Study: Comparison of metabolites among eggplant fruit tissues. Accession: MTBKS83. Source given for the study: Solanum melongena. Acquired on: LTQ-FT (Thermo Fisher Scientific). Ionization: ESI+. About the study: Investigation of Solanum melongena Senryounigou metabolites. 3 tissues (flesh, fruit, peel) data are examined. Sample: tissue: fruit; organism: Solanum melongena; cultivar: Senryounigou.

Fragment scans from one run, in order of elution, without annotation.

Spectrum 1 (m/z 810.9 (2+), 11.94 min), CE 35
665.8 9
666.7 8
679.9 39
680.6 39
681.5 4
722.3 7
723.1 12
727.7 6
736.6 100
737.6 20
788.2 17
789.0 4
793.2 5
994.5 4
1065.5 10
1066.6 5
1164.6 21
1165.6 11
1221.6 9
1222.6 5

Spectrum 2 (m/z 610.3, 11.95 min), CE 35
195.2 21
236.2 8
365.3 14
366.2 5
368.1 14
396.4 8
397.3 99
398.3 27
399.3 4
436.1 14
448.3 100
449.3 21
577.3 22
578.3 7

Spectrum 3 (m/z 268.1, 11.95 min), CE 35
136.1 100
137.1 8

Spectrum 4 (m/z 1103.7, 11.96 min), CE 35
485.4 16
486.3 9
504.4 5
514.1 4
607.4 16
632.6 5
647.4 22
648.4 11
665.3 100
666.4 42
667.4 8
834.8 5
859.5 5
875.7 5
891.8 5
892.5 11
893.5 7
1043.5 39
1044.5 19
1045.6 4
1083.7 23
1084.7 14

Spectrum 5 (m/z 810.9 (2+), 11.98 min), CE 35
308.3 5
665.8 18
666.6 13
680.1 100
681.1 16
722.7 24
736.4 97
737.1 97
738.0 12
788.1 25
789.1 7
793.2 8
794.7 6
994.4 7
995.6 7
1065.6 12
1066.6 6
1164.5 25
1165.6 20
1166.7 5
1221.6 12
1222.7 11

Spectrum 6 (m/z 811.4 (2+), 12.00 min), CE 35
666.1 18
679.8 28
680.5 32
681.4 5
722.6 16
736.6 100
737.6 19
788.1 15
793.6 8
1065.5 8
1164.6 19
1165.6 9
1221.6 8
1222.7 5

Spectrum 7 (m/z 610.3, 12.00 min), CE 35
195.2 16
236.2 7
365.3 11
368.3 8
397.2 100
398.3 23
436.2 13
448.3 89
449.3 21
577.4 25
578.4 9

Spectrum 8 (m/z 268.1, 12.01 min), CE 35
136.1 100
137.2 7

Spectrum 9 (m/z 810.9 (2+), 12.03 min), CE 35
665.9 10
666.6 11
680.2 65
681.2 9
722.6 15
727.9 6
736.7 100
737.6 17
787.9 9
788.7 10
793.2 10
793.9 5
994.5 7
1065.6 8
1066.7 5
1164.7 20
1165.7 14
1166.7 6
1221.5 10
1222.5 7

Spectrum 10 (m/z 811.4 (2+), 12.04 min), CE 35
308.2 5
666.1 26
666.9 6
680.1 97
681.1 19
722.7 23
723.5 6
727.7 8
736.4 95
737.1 100
738.1 6
787.9 20
788.5 17
793.6 12
994.4 6
1065.5 12
1066.6 7
1164.6 30
1165.6 13
1166.6 6
1221.6 14
1222.6 11

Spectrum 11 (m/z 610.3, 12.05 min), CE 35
195.2 20
236.2 8
365.3 16
366.3 6
368.2 9
396.7 8
397.4 91
398.3 23
436.3 12
448.3 100
449.3 24
577.4 20
578.4 10
592.4 4

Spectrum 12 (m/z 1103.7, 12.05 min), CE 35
339.2 8
485.4 17
486.3 18
504.5 5
514.3 7
536.5 9
607.4 14
647.3 26
648.4 7
665.3 100
666.4 43
667.4 9
834.4 13
835.4 7
859.2 7
892.4 17
893.5 10
1043.5 41
1044.5 22
1045.6 8
1083.7 33
1084.7 17

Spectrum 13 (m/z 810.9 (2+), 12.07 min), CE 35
666.2 18
667.2 5
680.1 68
681.0 10
722.7 16
727.7 7
736.7 100
737.6 22
787.8 11
788.7 10
793.2 7
794.2 4
1065.5 12
1066.5 5
1164.6 20
1165.5 14
1166.6 4
1221.6 11
1222.5 6
1223.6 4

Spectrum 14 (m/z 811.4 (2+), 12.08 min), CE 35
666.1 16
680.1 52
681.1 11
722.4 7
723.1 8
727.7 4
736.6 100
737.5 13
738.2 6
788.1 18
789.1 5
793.3 7
1065.5 9
1066.6 4
1164.6 20
1165.6 13
1166.7 4
1221.6 10
1222.6 6

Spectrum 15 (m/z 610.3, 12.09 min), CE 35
195.1 15
236.2 7
365.3 12
368.3 10
397.3 97
398.4 24
399.4 4
436.2 13
448.3 100
449.3 22
577.3 20
578.4 7

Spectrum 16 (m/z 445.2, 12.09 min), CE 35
146.1 100
147.2 6
272.2 7
286.2 5
287.1 5
290.1 21
308.0 96
309.0 10

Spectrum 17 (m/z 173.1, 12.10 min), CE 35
57.2 5
59.1 6
89.1 7
114.1 16
115.2 8
117.0 6
126.0 7
127.2 6
128.1 20
129.0 6
131.4 11
132.0 91
133.2 5
144.0 6
145.1 25
153.1 16
154.0 35
155.1 100
156.1 54
160.7 4
163.2 28
164.4 19

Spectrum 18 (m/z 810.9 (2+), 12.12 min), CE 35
666.1 18
667.1 4
680.1 57
680.9 6
681.6 5
722.4 8
723.3 11
727.8 5
728.6 4
736.6 100
737.8 23
788.2 16
793.4 5
994.6 5
1065.5 9
1164.6 20
1165.6 12
1166.6 5
1221.7 10
1222.7 7

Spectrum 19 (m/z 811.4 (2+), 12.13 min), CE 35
666.1 15
680.1 57
681.1 13
722.6 17
727.7 5
736.6 100
737.5 20
787.9 12
788.7 5
793.3 8
794.1 5
994.5 6
1065.6 9
1164.6 18
1165.6 13
1221.6 9
1222.7 5

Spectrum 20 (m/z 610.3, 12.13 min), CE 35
195.1 16
236.3 7
365.3 14
368.3 13
396.5 7
397.3 100
398.3 24
436.1 15
448.3 97
449.3 25
450.3 4
577.3 25
578.4 9

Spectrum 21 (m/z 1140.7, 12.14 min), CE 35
1011.5 4
1037.8 4
1053.5 4
1081.7 100
1082.7 54
1083.7 30
1084.8 6
1112.9 4
1121.6 42
1122.7 23
1123.8 13

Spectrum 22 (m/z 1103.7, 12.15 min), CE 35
339.3 7
485.3 13
486.3 10
536.4 7
607.3 11
632.3 10
647.3 23
648.4 10
665.3 100
666.4 44
667.4 13
745.4 5
833.9 6
834.6 5
892.5 18
1043.5 48
1044.5 29
1045.5 6
1083.6 26
1084.7 21
1085.6 6

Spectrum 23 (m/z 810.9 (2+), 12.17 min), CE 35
666.1 18
680.1 48
680.9 11
722.6 16
723.5 4
727.8 4
736.7 100
737.5 18
788.2 13
793.1 7
794.2 6
1065.6 9
1066.6 4
1164.6 21
1165.6 12
1166.6 5
1221.6 7
1222.5 5

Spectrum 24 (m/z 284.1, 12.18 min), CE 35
152.1 100

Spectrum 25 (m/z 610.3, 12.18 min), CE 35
195.2 15
236.1 6
365.3 15
366.3 5
368.4 8
397.2 100
398.3 25
436.3 11
448.2 93
449.3 25
577.3 27
578.3 8
592.4 4

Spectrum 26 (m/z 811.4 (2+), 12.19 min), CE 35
665.9 14
666.6 12
679.9 64
680.6 49
681.5 8
722.5 28
723.6 8
728.2 7
736.4 100
737.1 94
738.0 13
788.1 26
789.2 7
793.7 11
994.4 11
995.6 6
1065.5 16
1164.6 32
1165.6 23
1166.6 9
1221.7 14
1222.7 10

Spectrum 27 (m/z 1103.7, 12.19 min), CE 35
485.3 13
486.4 9
536.0 4
607.4 9
647.3 14
648.6 7
665.3 100
666.3 33
667.3 4
892.5 14
1043.5 30
1044.5 17
1083.5 24
1084.6 10
1085.6 4

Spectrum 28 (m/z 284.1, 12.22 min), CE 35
152.1 100

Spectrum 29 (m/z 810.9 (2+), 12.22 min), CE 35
665.9 9
666.6 8
680.1 62
681.1 13
722.7 15
736.6 100
737.6 19
787.9 14
788.7 11
793.3 7
793.9 5
994.4 5
1065.5 6
1066.6 5
1164.5 17
1165.6 13
1221.6 8
1222.7 5

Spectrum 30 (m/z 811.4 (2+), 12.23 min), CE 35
666.1 17
667.1 7
680.1 65
681.1 11
722.7 14
723.5 4
728.1 4
736.6 100
737.6 22
788.2 19
789.0 6
793.2 9
794.1 5
1065.6 8
1066.6 6
1164.6 21
1165.6 10
1221.6 9
1222.6 5

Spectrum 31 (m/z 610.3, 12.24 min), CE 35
195.1 15
236.1 8
365.2 11
366.2 4
368.2 13
397.2 100
398.3 25
436.2 14
448.3 94
449.3 22
577.3 26
578.3 8

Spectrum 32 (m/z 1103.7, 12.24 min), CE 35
339.3 5
485.3 10
486.2 9
607.4 13
632.4 6
647.4 22
648.4 7
665.4 100
666.4 37
667.5 11
745.4 7
834.5 7
892.5 19
893.6 6
970.3 5
1043.5 36
1044.5 17
1045.6 6
1083.7 23
1084.7 15

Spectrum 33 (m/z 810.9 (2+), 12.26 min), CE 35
308.3 6
666.1 28
667.1 7
680.2 90
681.1 15
722.4 18
723.2 13
727.6 8
736.5 100
737.2 81
788.0 15
788.6 17
793.2 14
794.1 4
994.6 6
1065.5 14
1066.5 8
1164.6 23
1165.6 17
1166.7 6
1221.7 16
1222.7 10

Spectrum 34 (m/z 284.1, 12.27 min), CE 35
152.1 100

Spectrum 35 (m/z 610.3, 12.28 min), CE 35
195.1 16
236.3 8
365.2 12
368.2 12
397.2 100
398.4 18
436.1 16
448.3 99
449.3 21
577.4 24
578.3 10

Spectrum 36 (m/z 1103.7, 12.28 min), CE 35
339.2 7
485.3 10
486.3 8
607.3 7
608.4 5
632.3 5
647.3 28
648.5 8
665.4 100
666.4 36
667.5 6
834.5 5
892.1 12
892.7 6
893.4 8
1043.5 36
1044.5 14
1045.5 6
1083.7 26
1084.6 7

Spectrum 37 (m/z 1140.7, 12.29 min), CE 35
1053.8 4
1081.7 100
1082.7 45
1083.7 27
1084.7 7
1121.7 36
1122.7 21
1123.7 7

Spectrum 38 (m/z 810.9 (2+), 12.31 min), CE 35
666.2 19
667.0 4
680.1 67
681.1 13
722.6 18
723.5 5
727.8 7
736.6 100
737.5 28
788.1 23
789.2 4
793.7 10
994.5 5
1065.6 8
1066.6 5
1164.6 19
1165.6 12
1166.6 5
1221.7 10
1222.6 7

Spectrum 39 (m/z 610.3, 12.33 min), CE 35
195.1 15
236.3 9
336.4 4
365.3 11
368.3 7
395.4 4
396.6 11
397.3 90
398.4 22
436.2 13
448.3 100
449.4 24
450.4 6
577.3 26
578.4 6

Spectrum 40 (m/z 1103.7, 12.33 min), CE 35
339.2 6
372.3 5
485.6 8
486.5 16
536.4 9
607.3 10
632.3 5
647.3 25
648.3 6
665.3 100
666.4 39
667.5 13
834.3 8
892.3 9
893.5 6
988.5 10
1043.5 42
1044.5 21
1045.5 10
1083.6 15
1084.6 11
1085.7 7

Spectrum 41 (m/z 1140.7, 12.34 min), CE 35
1053.8 4
1081.7 100
1082.7 49
1083.7 20
1084.7 10
1121.7 38
1122.7 27
1123.9 7

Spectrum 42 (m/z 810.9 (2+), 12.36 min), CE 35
665.9 25
666.6 17
679.8 43
680.4 46
681.2 24
722.7 21
723.6 7
727.7 13
736.4 100
737.1 98
738.0 9
788.1 27
789.0 6
793.7 14
994.5 7
1065.5 15
1066.6 8
1164.6 35
1165.6 20
1166.7 7
1221.6 13
1222.6 9

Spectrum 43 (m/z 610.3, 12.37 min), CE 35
195.2 14
236.1 9
365.1 9
366.2 6
368.4 8
397.2 100
398.4 24
399.4 5
413.4 4
436.4 12
437.3 5
448.2 100
449.3 24
450.3 5
577.3 29
578.4 8
592.3 4

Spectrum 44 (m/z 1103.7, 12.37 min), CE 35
339.3 7
485.4 15
486.4 9
504.4 7
607.4 10
608.5 7
632.3 6
647.3 20
648.4 4
665.3 100
666.4 33
667.5 6
834.4 6
859.4 6
891.3 8
892.4 13
893.5 6
1043.5 42
1044.5 16
1045.6 8
1083.6 22
1084.8 15

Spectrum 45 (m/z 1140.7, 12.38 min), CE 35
1010.6 4
1081.7 100
1082.7 54
1083.7 18
1121.7 28
1122.6 16
1123.6 8

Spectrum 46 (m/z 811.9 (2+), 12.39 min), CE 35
666.1 13
679.9 26
680.6 30
722.6 12
727.9 5
736.6 100
737.6 21
788.2 12
793.1 6
994.5 5
1065.5 6
1066.6 4
1164.6 15
1165.6 10
1221.7 7
1222.5 5

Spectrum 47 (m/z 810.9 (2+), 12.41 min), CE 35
308.2 4
666.2 19
667.1 5
680.1 54
681.2 12
722.7 13
723.5 5
727.8 5
736.7 100
737.6 19
788.2 16
789.2 4
793.3 5
994.6 5
1065.6 9
1066.7 5
1164.6 20
1165.7 11
1166.7 4
1221.6 10
1222.7 7

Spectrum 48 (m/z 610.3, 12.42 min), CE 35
195.1 15
236.2 8
365.2 13
366.3 6
368.2 13
395.4 5
397.3 100
398.3 25
436.3 10
448.3 95
449.3 26
450.3 5
577.4 25
578.4 8

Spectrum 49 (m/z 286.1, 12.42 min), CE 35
106.1 8
109.0 5
124.1 100
125.0 7
127.1 4
250.1 62
251.1 8
268.2 53
269.1 6

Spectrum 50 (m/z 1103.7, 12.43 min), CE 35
339.4 5
372.3 4
485.2 12
486.2 9
536.4 4
607.1 10
632.5 5
647.4 22
648.4 7
665.4 100
666.4 40
667.5 5
833.8 5
834.8 7
892.5 19
893.4 5
1043.4 28
1044.4 16
1045.5 11
1083.7 21
1084.6 15
1085.7 8

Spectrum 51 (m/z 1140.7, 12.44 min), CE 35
1010.6 9
1081.6 100
1082.7 66
1083.7 23
1121.7 40
1122.7 22
1123.7 12

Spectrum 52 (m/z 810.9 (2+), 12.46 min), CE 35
666.1 23
680.1 67
681.1 13
722.6 20
727.8 7
736.7 100
737.6 27
788.2 23
789.1 5
792.9 4
793.8 8
994.6 6
995.5 4
1065.5 11
1066.6 7
1164.6 20
1165.5 12
1221.6 7
1222.6 8

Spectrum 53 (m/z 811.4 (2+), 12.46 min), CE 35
666.1 17
680.1 59
681.0 13
722.7 15
727.8 7
736.7 100
737.6 22
788.2 19
793.3 7
994.5 6
1065.5 7
1164.7 20
1165.6 10
1221.6 9
1222.7 7

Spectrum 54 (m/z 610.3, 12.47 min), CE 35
195.0 17
236.2 8
365.3 12
366.3 5
368.2 10
395.3 4
396.3 4
397.4 98
398.4 24
436.2 15
448.3 100
449.3 23
577.4 23
578.4 7

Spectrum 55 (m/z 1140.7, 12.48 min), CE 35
1081.6 100
1082.7 47
1083.7 16
1084.8 7
1121.7 34
1122.7 16
1123.7 10

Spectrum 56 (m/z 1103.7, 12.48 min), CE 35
339.3 7
485.3 16
486.4 18
504.6 4
607.4 13
632.4 6
647.4 20
665.3 100
666.4 34
667.5 9
745.4 4
746.2 4
834.5 7
892.2 19
893.3 12
1043.4 37
1044.4 23
1083.6 26
1084.7 14

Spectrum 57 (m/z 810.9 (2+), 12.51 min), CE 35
665.9 11
666.5 9
680.1 68
681.1 10
722.7 15
723.7 4
727.4 5
736.6 100
737.6 21
788.2 16
789.1 4
793.3 7
794.0 7
1065.4 9
1066.5 5
1164.6 18
1165.6 11
1221.7 9
1222.6 6

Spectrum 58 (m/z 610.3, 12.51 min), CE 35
195.1 14
236.2 7
365.3 11
366.4 5
368.3 8
396.5 5
397.3 92
398.3 25
399.4 4
436.2 13
448.2 100
449.3 23
450.4 4
577.4 19
578.4 9

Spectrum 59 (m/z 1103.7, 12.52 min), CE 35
339.3 7
485.4 12
486.4 10
504.3 5
505.1 6
598.4 5
607.4 7
647.4 19
648.4 9
665.3 100
666.4 34
667.4 9
834.6 7
891.6 5
892.4 14
893.5 9
1043.4 30
1044.5 23
1045.5 8
1083.7 21
1084.7 11
1085.7 5

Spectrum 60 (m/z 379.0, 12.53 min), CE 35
310.0 100
311.1 12
312.1 28

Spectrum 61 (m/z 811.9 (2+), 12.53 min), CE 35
665.9 7
666.7 10
680.1 50
681.1 12
722.6 11
727.7 4
736.6 100
737.6 22
788.2 19
792.9 4
793.8 5
1065.5 8
1066.5 4
1164.6 19
1165.6 11
1166.8 4
1221.6 6
1222.6 6

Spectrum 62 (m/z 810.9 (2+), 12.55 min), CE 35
666.2 15
680.1 55
681.0 16
722.5 12
723.2 7
727.6 5
736.7 100
737.6 17
788.1 14
793.4 6
1065.6 9
1164.6 19
1165.6 10
1221.6 7
1222.6 5

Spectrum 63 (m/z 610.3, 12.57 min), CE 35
174.3 4
195.1 16
236.2 5
365.3 14
366.3 5
368.2 13
395.3 5
397.2 100
398.3 22
436.2 12
448.2 97
449.2 25
450.3 5
577.3 25
578.3 9
592.3 4
593.4 4
